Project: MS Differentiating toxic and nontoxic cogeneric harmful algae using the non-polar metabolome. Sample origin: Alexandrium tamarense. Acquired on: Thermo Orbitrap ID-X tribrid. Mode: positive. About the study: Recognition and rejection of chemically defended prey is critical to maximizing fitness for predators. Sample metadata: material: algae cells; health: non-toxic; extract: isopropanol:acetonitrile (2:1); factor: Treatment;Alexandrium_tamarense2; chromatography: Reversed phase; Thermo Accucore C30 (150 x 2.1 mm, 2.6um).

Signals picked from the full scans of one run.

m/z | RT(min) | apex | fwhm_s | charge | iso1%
570.379 | 2.39 | 1.5e6 | 3 | 1 | 50
668.473 | 2.39 | 9.6e5 | 3 | 1 | 35
850.604 | 2.39 | 7.9e5 | 6 | 1 | 51
719.492 | 2.39 | 7.4e5 | 2 | - | -
610.410 | 2.39 | 7.3e5 | 4 | - | -
475.376 | 2.40 | 1.6e6 | 4 | 1 | 31
453.394 | 2.40 | 1.4e6 | 6 | 1 | 27
670.510 | 2.40 | 1.3e6 | 3 | - | -
411.347 | 2.40 | 1.2e6 | 8 | - | -
615.366 | 2.40 | 1.2e6 | 3 | 1 | 53
575.334 | 2.40 | 8.7e5 | 4 | - | -
515.334 | 2.40 | 6.9e5 | 3 | - | -
844.521 | 2.40 | 6.7e5 | 7 | 1 | 51
924.620 | 2.40 | 6.1e5 | 5 | 1 | 64
798.537 | 2.40 | 6.1e5 | 3 | 1 | 63
353.266 | 2.41 | 5.0e6 | 3 | 1 | 25
708.543 | 2.41 | 4.9e6 | 3 | - | -
685.578 | 2.41 | 3.0e6 | 3 | - | -
703.588 | 2.41 | 2.4e6 | 3 | - | -
313.274 | 2.41 | 1.8e6 | 3 | 1 | 21
815.527 | 2.41 | 1.7e6 | 3 | 1 | 51
433.329 | 2.41 | 1.7e6 | 3 | 1 | 27
850.498 | 2.41 | 1.7e6 | 3 | 1 | 48
683.543 | 2.41 | 1.4e6 | 3 | - | -
712.430 | 2.41 | 1.4e6 | 3 | - | -
920.586 | 2.41 | 1.3e6 | 3 | 1 | 57
631.439 | 2.41 | 1.2e6 | 3 | - | -
533.255 | 2.41 | 1.1e6 | 3 | - | -
291.232 | 2.41 | 8.9e5 | 3 | - | -
865.587 | 2.41 | 8.4e5 | 4 | - | -
701.480 | 2.41 | 6.9e5 | 2 | - | -
756.456 | 2.41 | 6.9e5 | 4 | - | -
1361.073 | 2.41 | 6.6e5 | 2 | - | -
505.386 | 2.41 | 6.1e5 | 4 | - | -
331.284 | 2.42 | 2.1e6 | 4 | 1 | 20
713.511 | 2.42 | 1.9e6 | 3 | 1 | 51
848.589 | 2.42 | 1.2e6 | 6 | 1 | 58
864.583 | 2.42 | 9.4e5 | 7 | - | -
173.448 | 2.42 | 7.1e5 | 7 | - | -
473.360 | 2.42 | 6.2e5 | 3 | - | -
626.484 | 2.43 | 1.9e6 | 3 | 1 | 32
406.329 | 2.43 | 1.6e6 | 4 | 1 | 23
846.536 | 2.43 | 1.3e6 | 6 | 1 | 63
828.526 | 2.43 | 1.2e6 | 5 | 1 | 47
660.424 | 2.43 | 1.1e6 | 3 | 1 | 46
348.311 | 2.43 | 1.1e6 | 3 | - | -
833.481 | 2.43 | 1.0e6 | 4 | 1 | 54
830.542 | 2.43 | 9.2e5 | 5 | 1 | 59
559.433 | 2.43 | 8.5e5 | 4 | - | -
726.494 | 2.43 | 8.2e5 | 7 | - | -
745.508 | 2.43 | 8.2e5 | 5 | - | -
437.287 | 2.43 | 7.6e5 | 4 | - | -
712.515 | 2.43 | 6.6e5 | 4 | - | -
702.493 | 2.43 | 6.5e5 | 2 | - | -
489.391 | 2.43 | 6.2e5 | 7 | - | -
717.545 | 2.44 | 5.1e6 | 3 | 1 | 42
408.308 | 2.44 | 3.4e6 | 3 | 1 | 23
572.395 | 2.44 | 2.1e6 | 3 | 1 | 33
582.458 | 2.44 | 1.8e6 | 3 | 1 | 27
587.413 | 2.44 | 1.4e6 | 3 | 1 | 34
918.609 | 2.44 | 1.3e6 | 7 | 1 | 70
379.282 | 2.44 | 1.3e6 | 2 | - | -
577.350 | 2.44 | 1.2e6 | 3 | 1 | 39
654.437 | 2.44 | 1.2e6 | 4 | 1 | 42
812.589 | 2.44 | 1.1e6 | 4 | 1 | 33
669.434 | 2.44 | 9.2e5 | 3 | 1 | 35
338.342 | 2.44 | 9.2e5 | 14 | - | -
657.455 | 2.44 | 9.1e5 | 6 | 1 | 44
734.559 | 2.44 | 8.1e5 | 2 | - | -
744.541 | 2.44 | 7.9e5 | 4 | 1 | 62
659.392 | 2.44 | 7.5e5 | 4 | - | -
447.344 | 2.44 | 7.2e5 | 6 | - | -
991.582 | 2.44 | 6.8e5 | 3 | - | -
735.556 | 2.45 | 2.9e6 | 3 | 1 | 37
628.195 | 2.45 | 2.8e6 | 3 | 1 | 42
712.590 | 2.45 | 1.8e6 | 3 | 1 | 41
740.552 | 2.45 | 1.7e6 | 4 | 1 | 54
730.600 | 2.45 | 1.6e6 | 3 | 1 | 48
643.397 | 2.45 | 1.3e6 | 7 | 1 | 48
228.196 | 2.45 | 1.2e6 | 4 | - | -
638.442 | 2.45 | 1.2e6 | 10 | - | -
716.549 | 2.45 | 1.2e6 | 3 | - | -
384.347 | 2.45 | 7.4e5 | 13 | - | -
533.418 | 2.45 | 6.2e5 | 6 | - | -
937.557 | 2.45 | 4.3e6 | 4 | 1 | 70
798.573 | 2.45 | 3.7e6 | 3 | 1 | 42
778.502 | 2.45 | 3.6e6 | 3 | 1 | 44
743.561 | 2.45 | 1.4e6 | 2 | 1 | 59
903.617 | 2.45 | 1.3e6 | 6 | - | -
503.407 | 2.45 | 1.2e6 | 4 | 1 | 36
829.542 | 2.45 | 1.1e6 | 3 | - | -
543.387 | 2.45 | 1.0e6 | 2 | - | -
702.494 | 2.45 | 9.5e5 | 4 | - | -
395.352 | 2.45 | 9.5e5 | 4 | 1 | 34
613.429 | 2.45 | 8.3e5 | 3 | - | -
901.601 | 2.45 | 7.6e5 | 4 | - | -
900.598 | 2.45 | 7.5e5 | 4 | - | -
702.479 | 2.45 | 7.0e5 | 3 | - | -
738.605 | 2.45 | 6.5e5 | 3 | - | -
655.418 | 2.45 | 6.2e5 | 4 | - | -
